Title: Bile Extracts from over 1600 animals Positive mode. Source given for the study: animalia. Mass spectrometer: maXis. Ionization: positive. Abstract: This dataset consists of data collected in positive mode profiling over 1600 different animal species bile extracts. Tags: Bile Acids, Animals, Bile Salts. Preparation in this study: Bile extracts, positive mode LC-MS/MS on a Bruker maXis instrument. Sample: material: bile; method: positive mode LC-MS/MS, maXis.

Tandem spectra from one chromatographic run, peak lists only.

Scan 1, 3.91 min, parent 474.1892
msms = [(149.0599,28),(174.0670,7),(176.0713,5),(189.0909,12),(201.0903,7),(241.0855,6),(251.1065,19),(265.1205,14),(286.1067,20),(309.1113,7),(311.1273,5),(320.0908,8),(321.0976,13),(336.1216,100),(337.1252,22),(338.1313,5),(430.1989,11),(474.1898,90)]

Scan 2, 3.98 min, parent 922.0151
msms = [(185.0611,4),(227.1379,5),(334.1140,14),(336.1024,4),(336.1319,12),(338.1399,7),(460.1859,4),(478.1979,4),(478.2616,5),(502.2636,4),(518.2599,4),(565.9784,7),(570.2484,5),(576.2582,5),(577.2736,7),(671.8207,4),(878.5138,4),(922.0040,100)]

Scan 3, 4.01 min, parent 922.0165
msms = [(320.1071,7),(334.1069,9),(336.1219,16),(337.1187,5),(338.1275,10),(353.2448,5),(369.2494,5),(457.1294,5),(462.2520,5),(478.2559,11),(479.2593,7),(496.2733,11),(497.2511,5),(514.2812,6),(536.2723,8),(677.9365,5),(790.9370,5),(922.0076,100)]

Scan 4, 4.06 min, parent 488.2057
msms = [(294.1053,5),(308.0903,6),(322.1074,15),(323.1148,25),(324.1220,5),(336.1215,12),(338.1379,100),(339.1377,21),(352.1521,22)]

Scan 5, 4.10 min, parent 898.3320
msms = [(334.1063,100),(335.1060,17),(336.1204,81),(337.1223,11),(338.1328,10),(898.3270,8)]

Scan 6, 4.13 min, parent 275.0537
msms = [(105.0729,4),(107.0882,10),(110.0927,5),(145.0996,6),(174.1172,6),(199.0539,4),(199.0788,5),(199.9960,4),(201.0557,6),(211.1388,5),(215.1395,4),(229.0489,4),(232.0340,10),(233.0362,5),(257.0403,5),(260.0166,7),(272.9835,5),(275.0568,100)]

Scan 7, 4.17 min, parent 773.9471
msms = [(337.2506,15),(462.2662,100),(463.2687,30),(464.2670,9),(480.2763,43),(481.2798,13),(498.2874,28),(499.2905,9),(516.2974,10),(517.3019,4)]

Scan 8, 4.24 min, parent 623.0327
msms = [(269.9349,5),(287.9497,5),(289.9421,8),(331.9514,10),(333.9507,4),(351.9591,10),(353.9524,5),(393.9695,22),(413.9767,13),(415.9728,15),(455.9873,19),(457.9874,7),(475.9926,24),(477.9878,40),(540.0054,96),(541.0042,11),(558.0176,34),(623.0314,100)]

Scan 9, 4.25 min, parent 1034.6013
msms = [(337.2511,13),(462.2655,100),(463.2690,33),(464.2675,10),(480.2761,47),(481.2798,16),(482.2775,5),(498.2863,31),(499.2894,10),(516.2969,11),(1031.5923,5)]

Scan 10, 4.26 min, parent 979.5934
msms = [(335.2357,6),(337.2507,15),(410.2681,6),(428.2783,11),(446.2885,28),(447.2920,8),(462.2655,100),(463.2687,30),(464.2943,20),(465.3001,6),(480.2755,39),(481.2792,11),(498.2862,22),(499.2903,6),(516.2967,7)]

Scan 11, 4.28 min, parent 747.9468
msms = [(335.2345,13),(337.2511,16),(338.2532,4),(353.2437,4),(410.2661,10),(428.2771,18),(429.2793,5),(446.2867,33),(447.2921,11),(462.2652,100),(463.2686,31),(464.2938,15),(480.2770,43),(481.2784,13),(482.2798,5),(498.2871,22),(499.2922,7),(516.2963,8)]

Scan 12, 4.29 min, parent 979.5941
msms = [(335.2355,6),(337.2510,16),(410.2670,7),(428.2779,12),(446.2883,31),(447.2921,9),(462.2654,100),(463.2693,31),(464.2961,30),(465.3014,9),(480.2761,40),(481.2788,10),(498.2885,21),(499.2885,6),(516.2938,6)]
